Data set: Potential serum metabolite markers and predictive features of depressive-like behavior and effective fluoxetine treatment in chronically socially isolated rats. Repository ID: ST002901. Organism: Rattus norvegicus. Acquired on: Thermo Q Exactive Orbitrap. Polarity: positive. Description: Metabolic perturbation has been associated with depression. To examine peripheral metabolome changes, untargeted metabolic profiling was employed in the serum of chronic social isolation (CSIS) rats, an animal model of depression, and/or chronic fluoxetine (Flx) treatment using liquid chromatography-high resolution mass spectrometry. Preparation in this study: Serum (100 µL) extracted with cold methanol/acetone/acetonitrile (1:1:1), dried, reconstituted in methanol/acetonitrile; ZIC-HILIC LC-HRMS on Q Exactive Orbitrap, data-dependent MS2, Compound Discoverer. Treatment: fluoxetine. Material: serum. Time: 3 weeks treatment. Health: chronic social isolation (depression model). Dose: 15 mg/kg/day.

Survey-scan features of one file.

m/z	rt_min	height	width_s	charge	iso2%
224.0110	17.02	4.9e5	13	-	-
139.9875	17.02	4.0e5	10	-	-
196.0163	17.02	3.2e5	10	-	-
180.0213	17.02	3.0e5	16	-	-
181.0140	17.02	2.9e5	16	-	-
102.0548	17.02	2.8e5	30	-	-
110.0197	17.02	2.7e5	13	-	-
199.0007	17.02	2.3e5	20	-	-
180.9893	17.02	2.2e5	20	-	-
226.0114	17.02	1.6e5	13	-	-
141.9832	17.02	1.4e5	20	-	-
169.9768	17.02	1.4e5	16	-	-
155.9736	17.02	1.4e5	16	-	-
141.9576	17.02	1.3e5	16	-	-
181.9878	17.02	1.3e5	20	-	-
186.9804	17.02	1.3e5	23	-	-
137.9868	17.02	1.1e5	23	-	-
157.0056	17.02	1.0e5	20	-	-
200.9960	17.02	9.2e4	26	-	-
138.0911	17.02	7.2e4	520	-	-
310.1679	17.02	6.3e4	30	-	-
269.0188	17.02	6.2e4	20	-	-
786.5959	17.02	3.7e4	66	-	-
90.0548	17.07	1.3e6	46	-	-
205.1542	17.07	5.7e5	16	1	-
76.0392	17.07	3.0e5	111	-	-
150.0580	17.07	1.3e5	162	-	-
238.1086	17.07	6.7e4	36	-	-
117.1020	17.07	5.2e4	13	-	-
83.0405	17.07	4.7e4	49	-	-
275.2067	17.07	4.4e4	26	-	-
215.1248	17.07	3.2e4	99	-	-
180.1013	17.07	2.7e4	33	-	-
241.1287	17.13	1.0e6	13	-	-
74.0599	17.13	7.2e5	504	-	-
123.5939	17.13	4.6e5	16	-	-
60.0558	17.13	3.5e5	20	-	-
229.1540	17.13	7.6e4	13	-	-
187.1438	17.13	7.1e4	13	-	-
144.0805	17.13	3.1e4	258	-	-
100.0719	17.13	3.0e4	13	-	-
70.0651	17.18	9.7e5	10	1	-
141.1131	17.18	3.5e5	46	-	-
60.0445	17.18	2.7e5	13	-	-
204.1337	17.18	2.5e5	13	-	-
190.1557	17.18	1.4e5	10	-	-
226.1156	17.18	1.3e5	13	-	-
188.1150	17.18	9.4e4	13	-	-
121.0682	17.18	8.8e4	13	-	-
279.1540	17.18	7.7e4	36	-	-
156.1380	17.18	5.3e4	76	-	-
81.0421	17.18	3.8e4	225	-	-
167.0892	17.18	2.9e4	30	-	-
86.0234	17.18	2.7e4	119	-	-
151.0863	17.18	2.5e4	228	-	-
121.0645	17.18	2.1e4	103	-	-
128.0703	17.24	8.0e5	30	1	-
102.0547	17.24	6.4e5	16	1	-
177.0606	17.24	5.9e5	20	-	-
130.1587	17.24	4.9e5	43	-	-
72.0807	17.24	3.8e5	79	-	-
155.0786	17.24	3.7e5	17	-	-
133.1032	17.24	2.4e5	10	-	-
331.1315	17.24	1.3e5	13	-	-
309.1501	17.24	8.3e4	13	-	-
142.1224	17.24	6.9e4	294	-	-
164.0915	17.24	4.4e4	106	-	-
159.1123	17.24	4.3e4	36	-	-
91.0945	17.24	4.2e4	457	-	-
217.1041	17.24	4.0e4	40	-	-
154.0495	17.24	3.4e4	165	-	-
133.0630	17.24	3.1e4	27	-	-
139.0863	17.24	3.0e4	139	-	-
299.1820	17.24	2.7e4	79	-	-
178.0859	17.24	2.6e4	99	-	-
187.1074	17.24	2.5e4	76	-	-
132.0805	17.24	2.5e4	40	-	-
345.1472	17.24	2.4e4	20	-	-
171.0761	17.24	2.4e4	96	-	-
121.0839	17.24	2.3e4	63	-	-
71.0127	17.24	2.2e4	228	-	-
153.1019	17.24	2.2e4	379	-	-
254.0934	17.24	2.1e4	50	-	-
164.0735	17.29	1.1e6	17	1	7
265.1860	17.29	7.3e5	10	-	-
190.1564	17.29	5.5e5	10	-	-
144.1379	17.29	5.4e5	13	-	-
134.0939	17.29	2.4e5	13	-	-
97.0758	17.29	9.0e4	208	-	-
117.0674	17.29	7.2e4	13	-	-
211.1410	17.29	6.9e4	16	-	-
180.0863	17.29	6.8e4	59	-	-
128.1430	17.29	5.9e4	13	-	-
341.0868	17.29	4.4e4	16	-	-
112.1118	17.29	4.1e4	33	-	-
68.0494	17.29	4.1e4	26	-	-
246.1328	17.29	3.6e4	152	-	-
520.5069	17.29	3.1e4	304	-	-
129.1043	17.29	2.8e4	33	-	-
152.0358	17.29	2.6e4	40	-	-
75.0554	17.29	2.5e4	189	-	-
150.0911	17.29	2.3e4	363	-	-
197.0003	17.35	1.3e6	13	-	-
154.9898	17.35	1.1e6	13	-	-
144.9818	17.35	1.1e6	20	-	-
138.9949	17.35	5.6e5	13	-	-
139.9875	17.35	4.3e5	13	-	-
224.0110	17.35	3.0e5	13	-	-
233.0212	17.35	2.5e5	16	-	-
196.0162	17.35	2.5e5	13	-	-
181.0140	17.35	2.3e5	13	-	-
180.0215	17.35	2.3e5	13	-	-
223.9876	17.35	2.2e5	13	-	-
199.0006	17.35	1.8e5	13	-	-
141.9830	17.35	1.8e5	16	-	-
169.9767	17.35	1.5e5	16	-	-
319.1051	17.35	1.4e5	13	-	-
180.9892	17.35	1.4e5	13	-	-
141.9579	17.35	1.4e5	13	-	-
153.0104	17.35	1.1e5	16	-	-
354.9306	17.35	8.6e4	36	-	-
113.9631	17.35	6.2e4	17	-	-
124.0755	17.35	5.3e4	583	-	-
100.0789	17.35	3.1e4	30	-	-
172.0963	17.35	3.1e4	96	-	-
178.0706	17.35	2.8e4	146	-	-
153.0325	17.35	2.6e4	126	-	-
148.0600	17.35	2.4e4	76	-	-
132.1016	17.40	1.3e6	169	1	-
128.0703	17.40	7.7e5	53	1	-
244.1284	17.40	3.2e5	13	-	-
153.1131	17.40	2.1e5	17	-	-
156.1016	17.40	3.8e4	119	-	-
143.0812	17.40	3.4e4	76	-	-
137.0706	17.40	3.4e4	93	-	-
112.0993	17.40	3.1e4	26	-	-
165.0275	17.40	2.3e4	76	-	-
138.0659	17.40	2.3e4	169	-	-
200.1277	17.40	2.1e4	392	-	-
114.0660	17.46	7.8e5	165	-	-
123.0912	17.46	5.5e4	53	-	-
157.0969	17.46	4.3e4	73	-	-
81.0470	17.46	3.9e4	50	-	-
60.0558	17.51	3.5e5	20	-	-
76.0392	17.51	2.8e5	26	-	-
213.0977	17.51	1.1e5	13	-	-
135.0874	17.51	2.8e4	83	-	-
195.1600	17.57	9.1e4	16	-	-
260.1709	17.63	8.3e4	17	-	-
83.0700	17.63	4.9e4	43	-	-
163.1074	17.73	5.7e5	13	-	-
170.1648	17.73	2.3e5	17	-	-
145.0969	17.73	5.4e4	30	-	-
207.0710	17.73	5.2e4	13	-	-
100.0726	17.79	3.1e4	76	-	-
257.3025	17.79	2.5e4	386	-	-
394.2996	17.79	2.3e4	126	-	-
60.0558	17.85	3.6e5	43	-	-
61.0398	17.90	1.2e6	63	-	-
151.6253	17.90	6.0e5	13	2	-
176.1131	17.90	2.9e4	215	-	-
582.2914	17.90	2.5e4	43	-	-
167.0812	17.90	2.2e4	46	-	-
189.1342	17.96	2.6e5	13	-	-
295.1492	17.96	1.2e5	23	-	-
83.0804	18.01	3.4e4	50	-	-
130.1588	18.07	5.2e5	50	-	-
90.0912	18.12	7.3e5	250	-	-
331.1465	18.12	7.2e5	13	-	-
207.0567	18.12	6.7e5	919	-	-
144.9818	18.12	6.7e5	30	-	-
232.1398	18.12	5.9e5	13	-	-
291.1542	18.12	4.8e5	13	-	-
146.0809	18.12	3.1e5	139	-	-
60.0446	18.12	2.4e5	40	-	-
209.0537	18.12	2.2e5	870	-	-
61.0286	18.12	1.9e5	172	-	-
353.1284	18.12	1.5e5	13	-	-
273.1437	18.12	8.5e4	13	-	-
189.0729	18.12	7.7e4	46	-	-
276.1657	18.12	6.6e4	10	-	-
88.0504	18.12	4.2e4	601	-	-
126.0911	18.12	3.5e4	103	-	-
156.0418	18.12	3.4e4	485	-	-
141.0655	18.12	3.1e4	267	-	-
136.0479	18.12	2.9e4	76	-	-
275.2068	18.12	2.5e4	43	-	-
168.0651	18.12	2.5e4	76	-	-
152.0357	18.12	2.5e4	50	-	-
169.0968	18.12	2.3e4	99	-	-
147.0761	18.12	2.2e4	86	-	-
122.0598	18.12	2.2e4	218	-	-
139.0975	18.18	8.8e5	17	1	-
104.0704	18.18	3.1e5	20	-	-
761.9327	18.18	8.0e4	17	2	-
122.0710	18.18	7.7e4	20	-	-
152.0703	18.18	6.4e4	472	-	-
216.1225	18.18	4.0e4	83	-	-
128.0815	18.18	3.5e4	205	-	-
75.0570	18.18	3.0e4	116	-	-
